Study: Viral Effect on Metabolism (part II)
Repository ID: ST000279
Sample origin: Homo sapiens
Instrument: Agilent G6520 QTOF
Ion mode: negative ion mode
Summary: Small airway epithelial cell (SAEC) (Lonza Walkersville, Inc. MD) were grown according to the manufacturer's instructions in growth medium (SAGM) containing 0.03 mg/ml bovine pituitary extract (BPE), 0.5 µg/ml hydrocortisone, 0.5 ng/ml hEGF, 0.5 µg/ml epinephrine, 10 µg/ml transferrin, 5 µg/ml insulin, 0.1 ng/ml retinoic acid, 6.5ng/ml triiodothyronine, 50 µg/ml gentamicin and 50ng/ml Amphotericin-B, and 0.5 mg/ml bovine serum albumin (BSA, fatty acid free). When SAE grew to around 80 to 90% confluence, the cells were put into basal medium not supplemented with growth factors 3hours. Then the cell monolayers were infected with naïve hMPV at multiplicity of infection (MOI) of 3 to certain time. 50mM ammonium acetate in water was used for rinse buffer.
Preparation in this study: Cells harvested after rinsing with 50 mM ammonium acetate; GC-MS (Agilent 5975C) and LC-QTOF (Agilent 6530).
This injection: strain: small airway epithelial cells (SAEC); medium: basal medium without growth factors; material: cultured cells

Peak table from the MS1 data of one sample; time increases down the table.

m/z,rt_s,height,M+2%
590.253,534,1.2e3,-
790.141,534,1.2e3,-
472.100,535,3.4e3,-
432.948,535,3.1e3,-
345.006,535,1.3e3,-
483.020,536,1.3e3,-
423.079,537,3.2e3,-
236.067,537,2.2e3,-
253.069,537,2.0e3,-
378.054,537,1.9e3,-
415.145,537,1.9e3,-
461.050,537,1.7e3,-
532.058,537,1.3e3,-
578.115,538,1.2e3,-
435.006,539,3.5e3,-
734.003,540,1.4e3,-
492.958,540,1.4e3,-
517.010,540,1.2e3,-
637.124,541,2.3e3,-
637.066,541,2.1e3,-
214.024,543,2.4e3,-
401.025,543,1.8e3,-
908.055,544,1.5e3,-
752.987,544,1.3e3,-
269.978,544,1.1e3,-
732.182,545,1.6e3,-
541.055,545,1.4e3,-
433.180,545,1.4e3,-
661.099,545,1.2e3,-
289.072,545,1.2e3,-
181.005,546,2.6e3,-
492.904,546,2.4e3,-
674.220,547,2.2e3,-
530.062,547,1.9e3,-
433.185,547,1.8e3,-
137.034,547,1.8e3,-
465.019,547,1.4e3,-
790.146,547,1.3e3,-
394.159,547,1.2e3,-
325.184,547,1.2e3,-
492.965,548,1.3e3,-
322.082,548,1.2e3,-
416.963,549,1.7e3,-
732.192,549,1.2e3,-
474.102,550,1.6e3,-
255.107,552,1.4e3,-
233.057,552,1.4e3,-
311.167,552,1.2e3,-
113.034,553,1.4e3,-
456.992,553,1.2e3,-
305.076,553,1.2e3,-
587.073,554,2.1e3,-
789.195,554,1.7e3,-
436.941,554,1.3e3,-
391.127,554,1.3e3,-
645.029,554,1.2e3,-
731.236,555,1.6e3,-
152.937,555,1.2e3,-
845.157,555,1.2e3,-
527.124,556,2.7e3,-
437.005,556,2.3e3,-
209.077,557,3.2e3,-
585.076,557,1.9e3,-
426.940,557,1.2e3,-
780.030,557,1.2e3,-
270.977,558,1.2e3,-
910.871,558,1.2e3,-
231.062,559,2.8e3,-
181.006,559,2.6e3,-
787.199,559,1.7e3,-
931.362,559,1.4e3,-
474.110,559,1.2e3,-
995.078,560,1.8e3,-
337.233,560,1.8e3,-
114.022,560,1.6e3,-
642.801,560,1.5e3,-
847.153,560,1.4e3,-
189.003,560,1.2e3,-
1053.038,561,2.0e3,-
214.037,561,1.6e3,-
550.863,561,1.5e3,-
491.139,561,1.3e3,-
905.113,561,1.3e3,-
645.019,562,1.2e3,-
362.979,563,1.2e3,-
908.873,564,2.3e3,-
447.180,564,1.5e3,-
211.071,564,1.5e3,-
378.051,564,1.4e3,-
457.156,564,1.3e3,-
706.750,565,1.8e3,-
214.041,565,1.5e3,-
130.041,566,1.3e3,-
492.965,566,1.2e3,-
960.840,566,1.2e3,-
371.093,566,1.2e3,-
504.032,567,1.5e3,-
491.146,567,1.3e3,-
529.117,568,2.2e3,-
1108.004,568,1.5e3,-
847.923,568,1.5e3,-
1020.797,568,1.3e3,-
154.880,568,1.3e3,-
729.240,569,2.7e3,-
579.168,569,1.9e3,-
1196.668,569,1.6e3,-
1165.964,569,1.4e3,-
387.045,569,1.2e3,-
702.756,570,2.3e3,-
1110.996,570,2.2e3,-
968.831,570,1.5e3,-
1024.792,570,1.4e3,-
492.957,570,1.2e3,-
762.711,571,2.1e3,-
1198.666,571,1.8e3,-
409.061,571,1.6e3,-
792.956,572,2.9e3,-
1050.046,572,2.2e3,-
990.089,572,2.0e3,-
902.882,572,1.7e3,-
210.842,572,1.3e3,-
646.794,573,3.4e3,-
584.842,573,2.8e3,-
221.016,573,1.3e3,-
529.882,573,1.2e3,-
966.832,574,2.6e3,-
187.991,574,1.8e3,-
1022.794,574,1.7e3,-
251.071,574,1.2e3,-
1108.998,575,3.7e3,-
964.834,575,3.5e3,-
962.837,575,3.2e3,-
850.914,575,2.7e3,-
195.810,575,2.6e3,-
276.049,575,1.3e3,-
1107.001,576,3.8e3,-
1168.955,576,2.4e3,-
734.002,576,2.1e3,-
370.978,576,1.2e3,-
1048.047,576,1.2e3,-
844.926,577,3.2e3,-
1105.003,577,2.2e3,-
199.805,577,1.8e3,-
760.714,577,1.8e3,-
211.072,577,1.3e3,-
764.709,578,1.6e3,-
1167.961,578,1.5e3,-
457.150,578,1.4e3,-
910.869,578,1.3e3,-
164.836,578,1.2e3,-
906.876,579,3.7e3,-
152.883,579,3.2e3,-
248.043,579,2.5e3,-
484.898,579,1.2e3,-
1047.045,580,3.3e3,-
266.803,580,3.3e3,-
150.886,580,3.1e3,-
676.043,580,2.3e3,-
1162.962,581,1.4e3,-
326.758,581,1.4e3,-
1164.960,582,3.6e3,-
644.797,582,3.2e3,-
270.797,582,3.2e3,-
419.085,582,2.6e3,-
789.964,582,2.4e3,-
704.753,582,2.4e3,-
590.833,582,2.3e3,-
313.024,582,1.4e3,-
744.971,582,1.3e3,-
996.543,582,1.2e3,-
316.063,582,1.2e3,-
1166.957,583,3.7e3,-
263.052,583,2.7e3,-
532.875,583,2.6e3,-
904.879,584,3.8e3,-
618.085,584,2.0e3,-
486.896,584,1.7e3,-
994.080,585,1.8e3,-
635.350,585,1.2e3,-
474.918,586,3.4e3,-
413.966,586,3.4e3,-
734.997,586,2.5e3,-
469.928,586,2.1e3,-
687.020,586,1.9e3,-
387.053,586,1.4e3,-
787.967,586,1.3e3,-
308.085,586,1.2e3,-
416.961,587,1.9e3,-
428.937,587,1.5e3,-
849.919,587,1.4e3,-
535.167,587,1.3e3,-
471.924,588,2.8e3,-
390.827,588,1.3e3,-
388.825,588,1.2e3,-
218.103,589,3.6e3,-
197.807,589,3.0e3,-
217.080,589,2.6e3,-
549.193,589,1.1e3,-
1110.001,590,1.4e3,-
322.077,590,1.4e3,-
415.962,590,1.3e3,-
934.127,591,3.8e3,-
730.008,591,2.6e3,-
648.792,591,2.3e3,-
313.021,591,1.8e3,-
524.297,591,1.4e3,-
746.976,591,1.3e3,-
487.280,591,1.3e3,-
323.095,591,1.2e3,-
732.005,592,3.2e3,-
426.939,592,1.6e3,-
251.067,592,1.6e3,-
470.252,592,1.4e3,-
160.841,593,3.5e3,-
992.086,593,2.8e3,-
629.060,593,2.4e3,-
677.040,593,2.0e3,-
429.038,593,1.2e3,-
162.838,594,3.4e3,-
96.922,594,1.3e3,-
559.125,595,3.6e3,-
936.125,595,1.8e3,-
529.114,595,1.5e3,-
134.899,595,1.3e3,-
368.981,596,1.9e3,-
631.058,596,1.8e3,-
270.975,596,1.6e3,-
288.989,596,1.3e3,-
506.029,596,1.3e3,-
949.099,596,1.3e3,-
487.277,596,1.2e3,-
311.023,597,3.5e3,-
1195.204,597,3.0e3,-
205.018,597,2.0e3,-
689.016,597,1.8e3,-
370.979,597,1.6e3,-
889.142,597,1.3e3,-
571.100,598,2.4e3,-
573.100,598,1.5e3,-
112.985,598,1.5e3,-
937.121,598,1.4e3,-
1138.248,598,1.2e3,-
932.130,599,3.4e3,-
891.141,599,1.3e3,-
1197.203,599,1.2e3,-
221.013,600,2.8e3,-
465.020,600,1.9e3,-
467.020,600,1.4e3,-
448.071,600,1.3e3,-
831.183,601,2.1e3,-
1011.036,601,2.0e3,-
429.044,601,1.8e3,-
695.027,601,1.7e3,-
833.182,601,1.3e3,-
172.025,601,1.2e3,-
515.146,601,1.2e3,-
193.007,602,2.3e3,-
1196.205,602,1.4e3,-
635.070,603,3.8e3,-
649.301,603,3.6e3,-
446.073,603,2.3e3,-
253.028,603,1.8e3,-
458.978,603,1.8e3,-
489.062,603,1.5e3,-
931.360,603,1.3e3,-
955.112,603,1.2e3,-
399.033,604,3.7e3,-
481.034,604,2.2e3,-
895.148,604,2.0e3,-
453.090,604,1.9e3,-
897.164,604,1.9e3,-
667.144,604,1.9e3,-
909.382,604,1.4e3,-
689.121,604,1.4e3,-
281.250,604,1.3e3,-
721.051,604,1.2e3,-
659.114,605,2.4e3,-
631.166,605,2.2e3,-
541.057,605,1.7e3,-
706.151,605,1.6e3,-
422.995,605,1.6e3,-
869.263,605,1.5e3,-
691.182,605,1.3e3,-
393.067,605,1.2e3,-
1169.457,605,1.2e3,-
719.127,606,1.7e3,-
966.225,606,1.3e3,-
1097.270,607,2.6e3,-
663.094,607,1.7e3,-
359.028,607,1.5e3,-
301.093,608,2.4e3,-
253.072,608,1.9e3,-
923.180,608,1.4e3,-
1003.238,608,1.3e3,-
552.117,608,1.3e3,-
1183.259,608,1.2e3,-
211.059,609,1.5e3,-
433.182,610,3.2e3,-
1168.347,610,1.5e3,-
998.354,610,1.2e3,-
484.101,611,3.6e3,-
1181.290,611,1.4e3,-
1035.305,611,1.4e3,-
775.226,611,1.3e3,-
357.035,612,2.1e3,-
515.153,612,1.6e3,-
922.252,612,1.5e3,-
840.254,613,3.5e3,-
825.181,613,1.6e3,-
693.266,613,1.5e3,-
774.225,613,1.4e3,-
205.061,613,1.1e3,-
1033.306,614,3.5e3,-
241.216,614,2.1e3,-
582.171,614,1.3e3,-
865.476,614,1.2e3,-
514.144,615,1.9e3,-
730.194,615,1.5e3,-
650.301,615,1.4e3,-
1003.254,615,1.3e3,-
921.245,616,3.5e3,-
773.224,616,3.5e3,-
765.160,616,3.4e3,-
322.090,616,2.5e3,-
275.048,616,2.0e3,-
782.233,616,1.7e3,-
705.383,616,1.2e3,-
241.092,617,3.6e3,-
1099.322,617,2.4e3,-
479.183,617,2.1e3,-
1121.316,617,2.0e3,-
595.144,618,1.5e3,-
795.204,618,1.4e3,-
617.129,618,1.4e3,-
501.170,619,4.0e3,-
335.068,619,3.3e3,-
1027.223,619,1.9e3,-
1168.339,619,1.8e3,-
968.202,620,1.2e3,-
943.229,621,2.7e3,-
930.257,621,2.2e3,-
663.173,621,2.1e3,-
417.068,621,1.6e3,-
456.200,621,1.2e3,-
172.005,621,1.2e3,-
281.098,622,2.9e3,-
535.126,622,2.2e3,-
485.099,622,1.6e3,-
670.176,623,4.0e3,-
1124.301,623,3.3e3,30
542.139,623,3.2e3,-
865.216,623,3.1e3,-
275.051,623,2.4e3,-
305.073,623,2.3e3,-
322.085,623,1.9e3,-
522.154,623,1.5e3,-
801.214,623,1.5e3,-
752.180,623,1.3e3,-
650.196,623,1.2e3,-
1167.261,624,3.0e3,-
967.198,624,2.8e3,-
286.102,624,2.0e3,-
211.061,624,1.6e3,-
492.099,625,2.3e3,-
543.136,625,2.2e3,-
989.183,625,1.6e3,-
1189.244,625,1.4e3,-
205.057,625,1.4e3,-
931.152,625,1.3e3,-
337.052,626,3.5e3,-
470.117,626,3.3e3,-
849.145,626,2.8e3,-
789.121,626,2.7e3,-
717.399,626,2.2e3,-
1147.278,626,1.7e3,-
703.381,626,1.6e3,-
647.347,626,1.5e3,-
552.121,626,1.4e3,-
931.253,626,1.2e3,-
467.146,626,1.2e3,-
671.067,627,3.2e3,-
731.409,627,2.5e3,-
690.385,627,2.0e3,-
991.167,627,1.9e3,-
811.099,627,1.6e3,-
671.173,627,1.5e3,-
718.393,627,1.5e3,-
435.123,628,2.2e3,-
492.992,628,2.2e3,-
663.368,628,2.1e3,-
690.389,628,2.0e3,-
1035.123,628,1.9e3,-
929.162,628,1.9e3,-
672.373,628,1.8e3,-
687.108,628,1.8e3,-
768.144,628,1.6e3,-
871.125,628,1.5e3,-
523.034,628,1.5e3,-
754.154,628,1.4e3,-
923.168,628,1.3e3,-
